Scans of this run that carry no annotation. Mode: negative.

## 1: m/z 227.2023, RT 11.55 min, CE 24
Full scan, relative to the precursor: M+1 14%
59.0124; 9
61.9870; 27
85.8754; 3
92.0752; 10
115.9963; 4
130.9672; 4
227.2019; 100

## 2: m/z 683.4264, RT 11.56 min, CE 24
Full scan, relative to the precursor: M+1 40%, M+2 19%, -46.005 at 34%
61.9870; 36
92.0712; 24
92.0763; 33
158.9740; 19
197.1008; 17
220.8472; 18
325.1878; 22
362.2726; 20
496.9516; 19
505.3206; 100
506.3249; 38
513.0828; 20
586.0396; 20
651.2436; 21

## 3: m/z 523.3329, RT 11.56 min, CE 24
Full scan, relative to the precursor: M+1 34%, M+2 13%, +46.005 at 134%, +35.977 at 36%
61.9869; 66
146.9655; 17
198.8811; 12
321.0270; 14
339.0568; 16
342.0244; 15
384.3787; 16
391.2346; 100
392.2378; 23
428.4043; 15
465.3227; 16
523.3317; 20

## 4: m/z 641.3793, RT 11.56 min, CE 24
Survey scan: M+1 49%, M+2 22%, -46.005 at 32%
61.9870; 94
92.0738; 69
155.0421; 46
189.8829; 44
237.9619; 35
273.1257; 41
372.0647; 49
457.3167; 38
463.2771; 100
498.5516; 42
505.3206; 60
583.3470; 52

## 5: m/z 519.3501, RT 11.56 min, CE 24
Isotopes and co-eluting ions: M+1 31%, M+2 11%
60.0020; 13
61.9870; 27
92.0746; 23
151.9344; 16
255.7135; 19
459.3322; 100
460.3305; 34

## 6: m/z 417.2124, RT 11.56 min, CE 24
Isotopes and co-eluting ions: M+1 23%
52.5221; 22
59.0124; 34
61.9870; 58
64.6946; 23
66.4464; 24
73.2080; 24
80.6064; 28
107.4887; 27
417.2106; 100

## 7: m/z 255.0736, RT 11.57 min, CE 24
253.2177; 100

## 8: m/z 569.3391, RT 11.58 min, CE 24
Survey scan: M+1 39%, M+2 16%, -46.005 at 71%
61.9868; 16
62.8942; 10
101.8868; 11
104.9679; 10
119.9222; 12
121.0284; 13
146.9648; 17
366.9146; 13
391.2360; 100
392.2370; 31
455.7498; 15
478.4784; 15
523.3281; 16

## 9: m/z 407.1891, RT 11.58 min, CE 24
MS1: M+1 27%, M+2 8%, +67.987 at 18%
61.9869; 13
105.8908; 11
113.9290; 12
146.9653; 15
158.9747; 13
191.1697; 13
325.1869; 81
326.1880; 21
339.2011; 100
340.2047; 27

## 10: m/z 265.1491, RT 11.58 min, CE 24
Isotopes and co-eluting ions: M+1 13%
61.9870; 28
96.9587; 11
102.9384; 8
112.9845; 11
116.9766; 7
180.0341; 10
207.0254; 8
265.1488; 100

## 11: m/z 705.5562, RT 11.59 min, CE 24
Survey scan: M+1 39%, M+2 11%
61.9871; 63
71.9595; 36
97.1216; 41
127.0147; 39
315.2292; 49
354.7258; 46
374.2656; 46
516.9724; 44
617.8932; 50
640.6555; 45
645.5324; 100
646.5425; 45

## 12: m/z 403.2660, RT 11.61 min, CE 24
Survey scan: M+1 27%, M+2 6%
61.9869; 28
69.0507; 12
78.0472; 11
92.0742; 19
146.9639; 14
148.0291; 13
269.0359; 18
270.0343; 17
403.2644; 100

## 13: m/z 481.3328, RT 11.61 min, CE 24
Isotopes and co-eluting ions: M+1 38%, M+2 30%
55.9111; 41
61.9870; 60
92.0752; 83
104.1303; 37
146.9651; 100
173.1763; 41
177.0902; 40
256.7247; 50
387.6637; 45
396.7758; 39

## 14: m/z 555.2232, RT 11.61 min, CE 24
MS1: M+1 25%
61.9869; 49
161.9216; 24
242.1704; 29
273.8553; 25
390.7267; 33
420.8559; 27
423.3643; 30
497.1672; 100

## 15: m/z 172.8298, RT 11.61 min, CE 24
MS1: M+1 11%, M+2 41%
59.0125; 19
61.9870; 73
111.0810; 7
125.8916; 47
127.1117; 9
127.8886; 18
146.0021; 5
154.9469; 21
170.8329; 43
171.0198; 8
171.1023; 25
171.1387; 28
172.8304; 100

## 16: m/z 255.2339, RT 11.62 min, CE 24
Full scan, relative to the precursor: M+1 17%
253.2181; 2
255.2336; 100

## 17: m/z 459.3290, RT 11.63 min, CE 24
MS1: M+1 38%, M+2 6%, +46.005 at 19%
51.0355; 2
51.0376; 5
61.9871; 2
73.0704; 1
146.9650; 2
219.8639; 1
264.8918; 1
339.1996; 2
459.3281; 100

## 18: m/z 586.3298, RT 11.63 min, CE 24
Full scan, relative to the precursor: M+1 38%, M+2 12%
52.4024; 3
54.1951; 3
55.2355; 3
61.9870; 100
65.8503; 3
69.5575; 3
70.4935; 3
91.4544; 3
92.5709; 4
100.8068; 3
105.7507; 3
141.2763; 4
255.2334; 5
331.1001; 4

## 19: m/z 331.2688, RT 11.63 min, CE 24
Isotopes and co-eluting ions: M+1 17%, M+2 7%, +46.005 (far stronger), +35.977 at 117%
92.0750; 60
151.9400; 19
169.0242; 22
210.8357; 24
331.2686; 100

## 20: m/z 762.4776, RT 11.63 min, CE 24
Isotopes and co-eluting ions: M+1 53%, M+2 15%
61.9870; 100
92.0737; 19
193.9749; 8
418.4576; 9
453.4762; 10
627.5175; 11
700.4813; 10
750.4437; 10

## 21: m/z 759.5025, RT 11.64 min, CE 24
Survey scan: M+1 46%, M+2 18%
61.9869; 72
165.8954; 20
397.0914; 21
435.9916; 21
627.5176; 34
699.4865; 100
700.4838; 30

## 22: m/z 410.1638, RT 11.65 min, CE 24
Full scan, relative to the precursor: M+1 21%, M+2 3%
61.9869; 18
75.0944; 5
92.0764; 9
146.9655; 7
276.2400; 6
313.9840; 6
316.2954; 5
325.1853; 100
326.1868; 26

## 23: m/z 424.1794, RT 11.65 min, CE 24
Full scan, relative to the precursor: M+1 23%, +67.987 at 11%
52.0452; 4
61.9872; 30
83.0489; 15
92.0716; 10
92.0768; 13
111.0803; 12
146.9655; 7
339.2009; 100
340.2026; 19
361.1504; 7

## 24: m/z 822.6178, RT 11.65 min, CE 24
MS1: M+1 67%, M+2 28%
61.9871; 100
104.8770; 4
107.1180; 4
258.9772; 5
362.0690; 5
367.1846; 5
503.4320; 5
628.5272; 6

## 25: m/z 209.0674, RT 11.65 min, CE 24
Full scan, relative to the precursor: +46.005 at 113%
61.9870; 100
76.9687; 22
83.0018; 9
89.9247; 9
92.0738; 26
92.1072; 10
111.9554; 11
113.9739; 9
119.9615; 22
150.0654; 10
164.8949; 12
191.0563; 16
207.0120; 31
209.0671; 52

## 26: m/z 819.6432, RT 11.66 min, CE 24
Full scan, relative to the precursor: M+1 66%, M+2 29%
88.9965; 13
92.0728; 17
221.7689; 16
359.2553; 16
627.5225; 100
628.5231; 47
694.0740; 18
759.6140; 26
760.6143; 25

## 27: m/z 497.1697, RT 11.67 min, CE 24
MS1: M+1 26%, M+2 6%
61.9871; 17
92.0723; 29
92.0774; 25
146.9655; 24
171.9836; 21
201.0238; 12
211.2282; 12
241.0160; 13
327.2470; 18
414.7965; 15
497.1685; 100

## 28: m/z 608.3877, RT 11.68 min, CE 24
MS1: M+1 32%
61.9871; 100
83.0237; 52
92.0754; 29
108.9778; 14
146.9654; 15
201.2134; 18
215.1030; 16
238.0175; 17
328.2801; 18
367.9266; 17

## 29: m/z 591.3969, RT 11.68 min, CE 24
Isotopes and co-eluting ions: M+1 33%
61.9871; 100
97.0976; 61
165.0879; 59
204.0337; 78
214.0170; 68
430.8727; 62

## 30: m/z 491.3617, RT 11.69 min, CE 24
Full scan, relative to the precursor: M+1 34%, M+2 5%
61.9870; 88
92.0738; 75
146.9654; 85
243.9458; 71
311.1701; 99
438.8914; 100
446.3607; 81
460.9557; 76

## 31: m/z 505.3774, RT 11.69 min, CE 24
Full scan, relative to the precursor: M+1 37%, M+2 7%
59.0125; 100
92.0745; 3
445.3553; 7
446.3549; 3
459.3289; 15
460.3315; 5

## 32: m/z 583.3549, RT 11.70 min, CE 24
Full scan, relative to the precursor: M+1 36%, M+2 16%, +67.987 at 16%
59.0220; 12
61.9870; 19
80.1150; 15
92.0757; 33
219.9130; 15
345.9820; 15
391.2365; 100
392.2391; 27
475.0715; 15
523.3355; 30

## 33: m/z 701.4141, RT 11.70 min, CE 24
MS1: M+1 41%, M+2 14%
61.9871; 100
64.0083; 4
92.0731; 15
103.1389; 5
255.2339; 17
349.2209; 5
371.9682; 5
699.4813; 28

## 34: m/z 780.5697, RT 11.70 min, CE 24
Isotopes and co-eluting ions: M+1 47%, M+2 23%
61.9870; 100
70.0633; 11
83.0239; 15
316.6759; 12
382.3907; 13
606.2238; 16
645.6121; 15
713.1338; 13

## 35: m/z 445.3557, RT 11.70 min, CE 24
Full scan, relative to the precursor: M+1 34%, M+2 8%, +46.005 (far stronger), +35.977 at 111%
52.9605; 19
59.0895; 20
70.9649; 22
325.1845; 52
333.2064; 24
373.2536; 23
445.3552; 100

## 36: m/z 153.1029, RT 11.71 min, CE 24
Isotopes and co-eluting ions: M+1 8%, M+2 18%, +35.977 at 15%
59.0125; 61
81.0445; 100
83.0490; 44
88.8839; 32
95.0600; 43
151.0868; 33
153.1027; 76

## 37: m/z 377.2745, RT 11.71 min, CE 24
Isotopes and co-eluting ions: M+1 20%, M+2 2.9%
61.9869; 100
92.0727; 98
92.0773; 75
93.8685; 54
238.1809; 59
326.9008; 66

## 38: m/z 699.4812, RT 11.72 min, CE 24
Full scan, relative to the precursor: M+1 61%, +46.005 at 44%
61.9870; 55
92.0759; 4
123.8467; 4
274.0626; 4
320.9862; 4
333.7502; 4
505.3205; 5
506.3235; 5
507.3247; 8
699.4800; 100

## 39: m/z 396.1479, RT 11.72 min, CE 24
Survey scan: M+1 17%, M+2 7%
61.9871; 32
86.9475; 5
92.0749; 6
201.8831; 5
206.1268; 6
212.1929; 6
228.1974; 5
240.2416; 6
256.8762; 6
300.8527; 6
311.1697; 100
312.1742; 23
339.2009; 18
396.1485; 6

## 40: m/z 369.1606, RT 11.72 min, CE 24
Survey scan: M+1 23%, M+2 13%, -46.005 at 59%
61.9870; 99
83.0490; 55
91.9111; 20
98.0559; 21
107.1335; 23
124.8707; 25
182.0860; 23
192.0448; 22
208.1887; 23
256.8726; 24
311.1694; 100
312.0752; 27
367.3620; 32

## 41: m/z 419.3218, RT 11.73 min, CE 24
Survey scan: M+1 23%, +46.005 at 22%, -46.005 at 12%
59.0124; 100
61.9871; 51
73.9176; 36
82.0085; 37
92.0756; 83
132.8877; 38
146.9649; 48
297.1543; 52
353.0341; 41
403.1964; 49
417.2110; 73

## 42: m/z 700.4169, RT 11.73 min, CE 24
55.9038; 4
61.9870; 100
70.9318; 4
92.0747; 9
98.0161; 4
146.9656; 5
174.8441; 5
200.0719; 5
255.2325; 11
278.9932; 5

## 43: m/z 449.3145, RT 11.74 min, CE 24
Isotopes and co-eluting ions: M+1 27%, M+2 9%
61.9871; 100
80.0577; 65
82.9376; 63
111.1298; 72
146.1044; 78
150.9393; 68
320.2965; 90
344.7270; 77

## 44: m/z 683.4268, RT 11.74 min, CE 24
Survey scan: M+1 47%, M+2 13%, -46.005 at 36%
61.9868; 16
62.8863; 11
92.0739; 29
115.9199; 15
158.9744; 18
233.7659; 15
399.0315; 17
505.3209; 100
506.3214; 36
615.2443; 17
663.9009; 18
673.6417; 17

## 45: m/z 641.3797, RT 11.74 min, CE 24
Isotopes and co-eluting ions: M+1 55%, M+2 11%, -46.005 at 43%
52.9756; 23
60.9482; 27
61.9871; 93
92.0767; 100
146.9656; 31
463.2743; 99
505.3183; 85
567.0672; 32
595.3693; 42
600.2591; 32
607.7476; 37

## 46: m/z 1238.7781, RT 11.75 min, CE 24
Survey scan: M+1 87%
92.0725; 100
104.9943; 47
155.8176; 55
270.0625; 62
293.3269; 51
310.0672; 53
839.4046; 65

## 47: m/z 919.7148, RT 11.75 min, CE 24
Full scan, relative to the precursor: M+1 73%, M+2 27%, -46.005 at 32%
79.9275; 16
92.0742; 47
115.9198; 24
158.9748; 21
220.1866; 23
618.6882; 27
741.6105; 100
742.6141; 42
788.5887; 26
792.5363; 26
896.1344; 29

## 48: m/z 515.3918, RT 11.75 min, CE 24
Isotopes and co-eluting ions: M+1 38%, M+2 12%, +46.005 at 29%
128.9121; 25
203.9584; 21
492.9911; 26
515.3915; 100

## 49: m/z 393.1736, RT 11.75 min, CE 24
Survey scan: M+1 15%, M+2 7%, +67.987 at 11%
59.0125; 100
60.0157; 3
61.9871; 10
311.1702; 14
325.1848; 18
326.1905; 4
332.2687; 2

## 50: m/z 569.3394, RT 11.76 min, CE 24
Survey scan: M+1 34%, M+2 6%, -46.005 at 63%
61.9870; 18
78.9242; 12
92.0752; 26
96.0141; 11
121.0289; 19
237.7512; 13
269.1168; 11
391.2348; 100
392.2352; 26
397.3533; 13
398.1085; 13
484.4583; 12
523.3328; 31
524.3362; 17

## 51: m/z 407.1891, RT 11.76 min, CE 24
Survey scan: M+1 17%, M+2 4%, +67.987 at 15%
61.9870; 19
75.0498; 8
83.0912; 10
104.9925; 9
105.9218; 9
229.1709; 9
241.1178; 10
288.3593; 10
325.1865; 47
326.1896; 12
339.2002; 100
340.2033; 15

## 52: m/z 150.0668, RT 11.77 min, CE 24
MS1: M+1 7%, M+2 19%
61.9870; 75
63.9912; 75
65.0131; 100
65.9971; 59
83.0238; 83
118.8990; 62
136.0156; 71
150.0668; 69

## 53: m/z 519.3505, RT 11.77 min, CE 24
52.9132; 13
61.9869; 27
89.9769; 16
319.8354; 16
427.3632; 16
459.3282; 100
460.3307; 21

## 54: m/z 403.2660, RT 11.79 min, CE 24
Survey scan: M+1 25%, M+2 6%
61.9870; 41
79.0436; 14
92.0732; 36
92.0785; 14
103.9978; 13
119.0144; 14
145.1794; 15
146.9646; 21
195.8966; 14
240.2782; 16
269.0359; 25
270.0357; 20
333.4030; 16
403.2649; 100

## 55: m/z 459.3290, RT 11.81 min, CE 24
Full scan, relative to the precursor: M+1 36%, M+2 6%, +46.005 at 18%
51.0374; 4
56.9608; 1
70.9952; 2
76.8808; 2
214.0446; 2
339.1996; 3
367.1008; 3
459.3284; 100

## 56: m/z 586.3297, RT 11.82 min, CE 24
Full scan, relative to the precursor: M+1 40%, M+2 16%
61.9871; 100
75.0433; 4
92.0719; 4
220.9292; 4
259.1806; 4
392.2411; 4
550.4937; 4

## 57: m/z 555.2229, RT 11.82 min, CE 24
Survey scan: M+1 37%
61.9869; 38
87.9656; 28
90.0482; 29
92.0742; 54
181.1849; 27
330.9622; 28
380.4036; 31
497.1677; 100
498.1701; 33

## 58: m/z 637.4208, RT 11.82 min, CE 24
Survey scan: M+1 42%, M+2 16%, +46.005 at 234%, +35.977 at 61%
55.9312; 14
61.9870; 29
92.0755; 21
96.1177; 17
158.0494; 19
505.3215; 100

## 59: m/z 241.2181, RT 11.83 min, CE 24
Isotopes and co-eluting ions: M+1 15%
59.0125; 12
61.9870; 29
113.9256; 5
135.0417; 3
153.0001; 4
194.8902; 5
225.1491; 4
241.2178; 100

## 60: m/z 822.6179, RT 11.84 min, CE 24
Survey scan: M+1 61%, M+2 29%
61.9870; 100
92.0765; 8
120.1164; 5
193.1172; 5
629.5240; 8
779.3897; 6

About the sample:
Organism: Homo sapiens
Mass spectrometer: Thermo Q Exactive Orbitrap
Study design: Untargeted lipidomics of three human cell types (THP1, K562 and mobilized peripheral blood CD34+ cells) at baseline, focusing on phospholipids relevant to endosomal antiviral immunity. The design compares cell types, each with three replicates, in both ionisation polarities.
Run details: strain: K562; genotype: IFITM3 overexpression; material: cultured cells; group: K562 Oe-IFITM3; chromatography: Reversed phase; ACQUITY UPLC HSS T3 (150 x 2.1mm,1.8um)
Dataset: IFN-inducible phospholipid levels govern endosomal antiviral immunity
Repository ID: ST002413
